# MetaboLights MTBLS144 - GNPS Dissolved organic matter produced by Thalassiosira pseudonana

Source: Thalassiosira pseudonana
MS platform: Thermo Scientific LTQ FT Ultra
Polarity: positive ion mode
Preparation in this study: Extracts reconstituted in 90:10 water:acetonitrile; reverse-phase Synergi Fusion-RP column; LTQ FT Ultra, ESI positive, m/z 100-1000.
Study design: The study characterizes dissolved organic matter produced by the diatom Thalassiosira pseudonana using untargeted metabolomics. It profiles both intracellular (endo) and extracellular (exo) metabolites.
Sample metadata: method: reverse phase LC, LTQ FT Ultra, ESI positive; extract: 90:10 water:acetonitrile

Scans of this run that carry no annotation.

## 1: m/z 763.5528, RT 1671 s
strong (>30%): 626.498 726.959 721.011 728.078 705.361 394.143 635.505 715.992 679.922 353.811

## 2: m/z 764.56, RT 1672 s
strong (>30%): 489.193 517.311 515.291 491.237
medium (5-30%): 713.277 509.406 579.522 723.432 682.936 577.515

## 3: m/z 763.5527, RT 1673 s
strong (>30%): 626.726 694.785 703.791 718.083 717.045 663.333 582.269 684.146 648.495 726.857

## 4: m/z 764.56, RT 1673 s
strong (>30%): 489.184 717.776 413.365 678.816 491.390 561.028
medium (5-30%): 517.262 728.221 559.807 707.422

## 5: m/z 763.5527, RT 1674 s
strong (>30%): 636.524 573.605 627.952 717.158 406.799 570.624 558.747 531.413 608.310 520.724

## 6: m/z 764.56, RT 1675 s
strong (>30%): 489.343
medium (5-30%): 705.645 717.700 716.882 442.868 627.171 678.949 574.642 382.386 601.223

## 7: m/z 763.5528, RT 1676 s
strong (>30%): 657.402 727.773 668.741 717.172 626.780 718.184 610.584 702.846 513.810 495.150

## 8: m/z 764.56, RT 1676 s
strong (>30%): 718.559 262.937 705.481 368.309 706.545 697.551
medium (5-30%): 695.470 577.605 707.346 637.049

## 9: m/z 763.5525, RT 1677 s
strong (>30%): 717.057 642.986
medium (5-30%): 694.782 529.401 456.368 519.245 576.456 626.838 724.982 618.842

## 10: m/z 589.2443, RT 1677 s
strong (>30%): 513.158 545.238 514.144 529.211
medium (5-30%): 485.238 546.244 484.186 486.304 512.202 530.232

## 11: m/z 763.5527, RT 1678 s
strong (>30%): 717.695 646.478 705.428 695.327 626.833 647.917 518.085 694.088 704.614 555.032

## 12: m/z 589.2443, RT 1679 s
strong (>30%): 513.199 545.235 529.201 514.222 485.267
medium (5-30%): 512.250 546.180 484.247 530.172 483.237

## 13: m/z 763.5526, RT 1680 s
strong (>30%): 694.326 636.580 716.958 575.803 642.845 717.606 665.369 598.736 624.734 253.061

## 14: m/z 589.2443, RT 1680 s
strong (>30%): 513.187 545.209 529.193 514.204
medium (5-30%): 512.235 485.195 530.108 484.122 546.224 544.181

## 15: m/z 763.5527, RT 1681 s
strong (>30%): 716.442 704.697 717.497 447.300 569.515 625.539 718.367 568.902 423.105 587.421

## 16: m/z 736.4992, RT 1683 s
strong (>30%): 557.367 307.157
medium (5-30%): 539.334 465.371 701.312 309.271
weak (<5%): 469.382 459.171 447.326 305.244

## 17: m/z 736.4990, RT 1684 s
strong (>30%): 557.371 307.209
medium (5-30%): 539.277 465.251
weak (<5%): 701.419 309.307 469.345 215.201 683.414 447.514

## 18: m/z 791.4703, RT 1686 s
strong (>30%): 489.231 543.265
medium (5-30%): 490.212 544.253

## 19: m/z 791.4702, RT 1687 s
strong (>30%): 489.186 543.264
medium (5-30%): 490.223 544.275

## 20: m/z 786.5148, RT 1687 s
strong (>30%): 607.317 305.146
medium (5-30%): 359.166 751.096 589.446 285.148 267.173 467.204 497.341
weak (<5%): 361.242

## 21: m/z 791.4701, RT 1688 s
strong (>30%): 489.184 543.213
medium (5-30%): 490.208 544.206

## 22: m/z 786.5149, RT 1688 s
strong (>30%): 305.239 607.362
medium (5-30%): 359.120 751.229 589.352 285.129 515.451 267.246 733.517 303.138

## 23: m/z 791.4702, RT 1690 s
strong (>30%): 489.236 543.223
medium (5-30%): 490.246 544.324
weak (<5%): 744.999 488.713

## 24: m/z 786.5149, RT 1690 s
strong (>30%): 607.325 305.202
medium (5-30%): 359.235 739.578 285.254 589.567 599.309 714.807 307.112 703.458

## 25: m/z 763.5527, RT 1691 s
strong (>30%): 716.607 718.115 703.719 704.268 729.654 702.439
medium (5-30%): 694.900 690.322 453.931 674.155

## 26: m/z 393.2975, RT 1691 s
strong (>30%): 150.167 149.126
medium (5-30%): 334.876 352.134 325.020 308.863 230.042 265.079 347.212 306.907

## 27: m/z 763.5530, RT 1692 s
strong (>30%): 716.946 333.275 694.258 530.798 717.652 626.529 358.065 569.424 579.131 726.479

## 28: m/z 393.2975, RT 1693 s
strong (>30%): 351.886 149.087 149.987 206.943 281.211 346.155 308.876 280.204
medium (5-30%): 310.105 250.224

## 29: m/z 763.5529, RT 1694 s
strong (>30%): 726.635 444.207 728.142 678.978 610.832 660.553 545.318 583.430 425.322 558.835

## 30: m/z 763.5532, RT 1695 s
strong (>30%): 333.317 583.417
medium (5-30%): 716.967 577.542 695.139 307.052 584.518 625.796 279.033 473.549

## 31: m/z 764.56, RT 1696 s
strong (>30%): 719.140 695.827 584.322 642.564
medium (5-30%): 601.029 585.437 559.435 717.631 688.664 578.415

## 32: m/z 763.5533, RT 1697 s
strong (>30%): 583.410
medium (5-30%): 333.329 565.555 717.425 704.770 403.111 307.106 584.502 694.632
weak (<5%): 257.129

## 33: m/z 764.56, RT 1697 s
strong (>30%): 584.301
medium (5-30%): 710.226 583.573 308.048 334.319 735.430 574.390 628.825 566.350 441.411

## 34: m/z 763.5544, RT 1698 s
strong (>30%): 583.352 333.136 584.420
medium (5-30%): 565.465 307.340 728.224 566.378 580.296 473.434 257.172

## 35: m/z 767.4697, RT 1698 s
strong (>30%): 517.273 491.186
medium (5-30%): 518.200 492.324
weak (<5%): 241.176 698.231 581.390

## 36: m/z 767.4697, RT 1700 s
strong (>30%): 517.320 491.213
medium (5-30%): 518.269 492.231
weak (<5%): 721.083 543.469

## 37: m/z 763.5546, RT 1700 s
strong (>30%): 583.324 333.201 565.369
medium (5-30%): 584.243 584.750 307.114 491.506 335.277 727.278 331.228

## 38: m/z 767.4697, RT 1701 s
strong (>30%): 517.246 491.241
medium (5-30%): 518.226 492.214
weak (<5%): 659.150

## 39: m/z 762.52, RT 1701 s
strong (>30%): 583.376 333.243
medium (5-30%): 307.335 565.408 491.434 727.351
weak (<5%): 419.330 694.675 407.332 705.324

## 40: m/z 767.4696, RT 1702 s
strong (>30%): 517.236 491.296
medium (5-30%): 518.321 492.244
weak (<5%): 698.830 243.173 730.349 720.779 446.130

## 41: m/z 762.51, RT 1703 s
strong (>30%): 583.381
medium (5-30%): 565.477 333.355 307.153 457.427 491.267 727.247 392.996
weak (<5%): 233.263 647.107

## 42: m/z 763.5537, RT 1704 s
strong (>30%): 583.401
medium (5-30%): 584.315 333.270 307.179 695.052 566.542 459.530 565.228 576.949 495.149

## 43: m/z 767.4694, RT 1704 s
strong (>30%): 517.282 491.277
medium (5-30%): 518.138 492.103 721.130
weak (<5%): 709.430 683.074 489.284 416.887 612.649

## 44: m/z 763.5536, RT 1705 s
strong (>30%): 583.418 584.207 727.059 307.143
medium (5-30%): 491.487 693.884 705.407 584.816 644.760 609.542

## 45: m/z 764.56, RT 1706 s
strong (>30%): 584.413 705.410 736.436 580.471
medium (5-30%): 527.315 368.295 717.158 694.976 703.571 491.331

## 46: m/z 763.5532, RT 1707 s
strong (>30%): 583.315 626.707 307.224 473.408 727.124 704.421
medium (5-30%): 640.378 716.673 635.856 711.338

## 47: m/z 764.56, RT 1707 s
strong (>30%): 646.882 700.368 706.336 718.232 497.035 643.458 461.506 642.476 703.602 596.654

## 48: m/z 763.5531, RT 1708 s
strong (>30%): 694.803 646.694 704.417 307.232 414.420 583.445 637.005 720.582 551.118 643.304

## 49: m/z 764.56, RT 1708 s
strong (>30%): 704.661 691.425 610.973 705.556 576.739 368.665 628.617 638.971 717.206 389.351

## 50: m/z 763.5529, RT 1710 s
strong (>30%): 726.940 695.292 710.888 583.443 609.662 704.200 464.255 703.206 647.560 694.718

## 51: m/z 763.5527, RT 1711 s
strong (>30%): 694.372 704.455 716.712 717.330 473.154 331.201 576.351 703.288 597.574 577.667

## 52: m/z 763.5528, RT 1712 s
strong (>30%): 695.406 533.607 676.824 568.782 705.394 645.851 484.352 718.600 603.397
medium (5-30%): 307.321

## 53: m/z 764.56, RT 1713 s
strong (>30%): 736.549 725.769 448.147 696.713 728.433 646.164 533.225 511.342 653.591 547.497

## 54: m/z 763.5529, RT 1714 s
strong (>30%): 709.597 713.862 694.780 343.898 279.821 589.479 645.969 663.533 626.869 648.819

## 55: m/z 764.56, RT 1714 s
strong (>30%): 624.755 732.968 648.585 705.557 517.557 695.714 509.670 725.723 399.402 718.000

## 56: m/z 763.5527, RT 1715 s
strong (>30%): 729.214 643.447 717.152 578.988 304.991 717.874 583.335 626.990 694.917 709.414

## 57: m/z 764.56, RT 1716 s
strong (>30%): 727.485 696.962 609.934 581.414 682.555 647.314 718.418 414.964 621.759 500.679

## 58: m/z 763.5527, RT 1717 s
strong (>30%): 641.439 644.274 694.709 603.175 647.880 663.289 643.145 617.336 646.828
medium (5-30%): 628.148

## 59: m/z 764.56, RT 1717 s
strong (>30%): 645.535 695.619 585.470 546.224 604.164 569.712 648.806 643.482 628.870 672.151

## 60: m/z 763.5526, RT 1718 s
strong (>30%): 703.790 433.670 661.368 556.841 694.790 726.204 695.589 558.614 705.492
medium (5-30%): 668.670

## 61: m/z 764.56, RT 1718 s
strong (>30%): 531.372 718.408 678.782 578.029 695.817 627.985 628.782 636.997 509.000 683.500

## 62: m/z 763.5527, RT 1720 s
strong (>30%): 694.525 716.595 636.637 576.916 704.468 627.396 481.317 656.349 571.830
medium (5-30%): 689.240

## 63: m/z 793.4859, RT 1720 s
strong (>30%): 491.242 543.237
medium (5-30%): 492.234 544.265 517.348 751.381
weak (<5%): 752.479 666.840 518.417 490.659

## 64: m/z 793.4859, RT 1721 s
strong (>30%): 491.263 543.269
medium (5-30%): 492.197 544.283
weak (<5%): 517.235 752.447 751.573 490.754

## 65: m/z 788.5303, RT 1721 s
strong (>30%): 609.433 307.230
medium (5-30%): 359.297 591.412 753.344 517.426 285.166 673.052 742.500 267.176

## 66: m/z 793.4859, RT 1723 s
strong (>30%): 491.170 543.287
medium (5-30%): 492.240 544.309 491.708
weak (<5%): 751.325 517.255 631.506 243.084

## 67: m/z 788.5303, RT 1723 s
strong (>30%): 609.376 307.177
medium (5-30%): 359.253 753.328 591.532 267.312 303.358
weak (<5%): 517.442 469.269 285.230

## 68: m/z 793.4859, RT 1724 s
strong (>30%): 491.228 543.187
medium (5-30%): 492.261 544.266
weak (<5%): 751.325 752.471 517.315

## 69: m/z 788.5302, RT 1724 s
strong (>30%): 609.371 307.165
medium (5-30%): 359.202 591.289 753.240 285.184 499.365 517.411 309.052 525.386

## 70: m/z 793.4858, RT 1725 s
strong (>30%): 491.276 543.272
medium (5-30%): 492.231 544.386 751.317
weak (<5%): 490.735 752.378 517.268

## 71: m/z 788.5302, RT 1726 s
strong (>30%): 609.372 307.320 359.295
medium (5-30%): 591.521 753.357 353.052 750.589 752.815 469.167 517.621

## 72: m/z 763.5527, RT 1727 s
strong (>30%): 716.743 734.530 695.632 702.406 694.660 699.260 468.419 726.648 635.578 626.403

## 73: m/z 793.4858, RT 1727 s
strong (>30%): 491.278 543.306
medium (5-30%): 492.215 544.368 751.427
weak (<5%): 734.209 517.337 752.495 631.663 407.317

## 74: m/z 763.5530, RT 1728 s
strong (>30%): 704.670 716.827 626.477 694.519 574.787 649.071 646.492 678.710 704.002 636.551

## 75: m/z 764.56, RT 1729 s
strong (>30%): 705.404 574.604 627.596 696.651 565.226 467.240 703.291 719.091 718.208 636.300

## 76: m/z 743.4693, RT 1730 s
strong (>30%): 493.202 491.198
medium (5-30%): 494.192 492.284 489.168
weak (<5%): 495.250 674.445 558.596 517.378 490.056

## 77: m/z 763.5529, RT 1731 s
strong (>30%): 694.706 726.815 610.566 603.504 458.843 601.307 645.082 662.351
medium (5-30%): 650.676 704.253

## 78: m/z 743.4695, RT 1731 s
strong (>30%): 493.228 491.161
medium (5-30%): 489.271 494.227 492.098 495.187
weak (<5%): 643.576 706.632 719.364 581.546

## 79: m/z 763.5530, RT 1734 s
strong (>30%): 716.670 726.388 627.435 626.399 575.470 470.200 694.725 614.422 583.829 716.001

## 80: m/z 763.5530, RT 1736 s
strong (>30%): 717.015 510.357 356.225 707.272 490.752 631.417 296.284 291.203 677.366 734.614

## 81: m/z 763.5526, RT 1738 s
strong (>30%): 626.747 636.889 369.302 718.390 514.614 726.651 491.309 634.388 694.392 343.291

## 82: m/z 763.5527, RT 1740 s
strong (>30%): 644.062 644.678 626.333 732.059 716.983 651.118 716.182 646.427
medium (5-30%): 627.174 703.348

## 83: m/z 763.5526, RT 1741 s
strong (>30%): 604.758 551.961 676.462 703.607 599.645 677.370 533.400 717.780 562.619 550.198

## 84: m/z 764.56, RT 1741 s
strong (>30%): 585.394 709.856 705.685 309.342 341.212 580.780
medium (5-30%): 691.080 678.923 718.921 696.847

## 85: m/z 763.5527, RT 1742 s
strong (>30%): 695.312 694.665 717.255 526.235 703.378 597.574
medium (5-30%): 717.775 468.759 728.559 727.834

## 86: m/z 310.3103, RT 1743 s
strong (>30%): 228.274 142.032 128.088 254.321 198.158 240.207 226.143 156.076 184.140 268.225

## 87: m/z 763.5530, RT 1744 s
strong (>30%): 695.017 626.380 646.832 717.461 706.424 517.412 618.510 658.505 636.490 677.556

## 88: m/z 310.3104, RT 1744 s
strong (>30%): 142.131 228.211 156.100 254.267 128.162 184.143 247.276 226.105 170.189 268.146

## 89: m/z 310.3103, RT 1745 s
strong (>30%): 142.061 228.234 114.099 128.086 184.136 198.182 254.210 156.091 212.227 240.158

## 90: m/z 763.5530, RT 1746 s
strong (>30%): 717.488 626.885 694.517 568.579 647.160 703.415 524.837 452.818 423.163 716.677

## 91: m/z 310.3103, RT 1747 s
strong (>30%): 142.108 156.180 254.185 226.217 114.114 184.023 268.269 247.286 198.133 149.132

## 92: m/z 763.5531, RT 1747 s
strong (>30%): 626.933 727.443 508.215 694.990 677.507 691.419 482.383 628.096 569.180 692.552

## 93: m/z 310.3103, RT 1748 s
strong (>30%): 142.189 228.235 128.130 156.133 170.087 268.219 254.278 114.039 226.172
medium (5-30%): 212.112

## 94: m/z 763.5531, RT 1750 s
strong (>30%): 716.717 491.695 607.317 717.633 627.442
medium (5-30%): 489.418 645.053 705.534 550.349 693.917

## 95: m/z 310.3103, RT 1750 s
strong (>30%): 156.112 142.079 254.308 268.312 226.212 128.124 184.139
medium (5-30%): 135.160 229.129 275.220

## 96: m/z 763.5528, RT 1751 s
strong (>30%): 677.190 717.631 340.962 694.784 578.641 704.811 281.337 458.492 720.566 696.089

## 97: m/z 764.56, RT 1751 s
strong (>30%): 718.136 638.579 627.294
medium (5-30%): 696.658 701.383 346.909 550.128 495.314 699.665 679.519

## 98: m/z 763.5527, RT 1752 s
strong (>30%): 694.926 620.449 717.923 626.835 588.865 558.622
medium (5-30%): 695.596 716.905 648.335 561.704

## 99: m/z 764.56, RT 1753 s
strong (>30%): 645.750 585.535 604.577 729.528 679.729 734.061 596.078 667.382 570.365 706.163

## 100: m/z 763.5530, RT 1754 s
strong (>30%): 646.284 626.740 705.971 716.958 647.903 694.369 532.644
medium (5-30%): 283.030 519.173 507.831
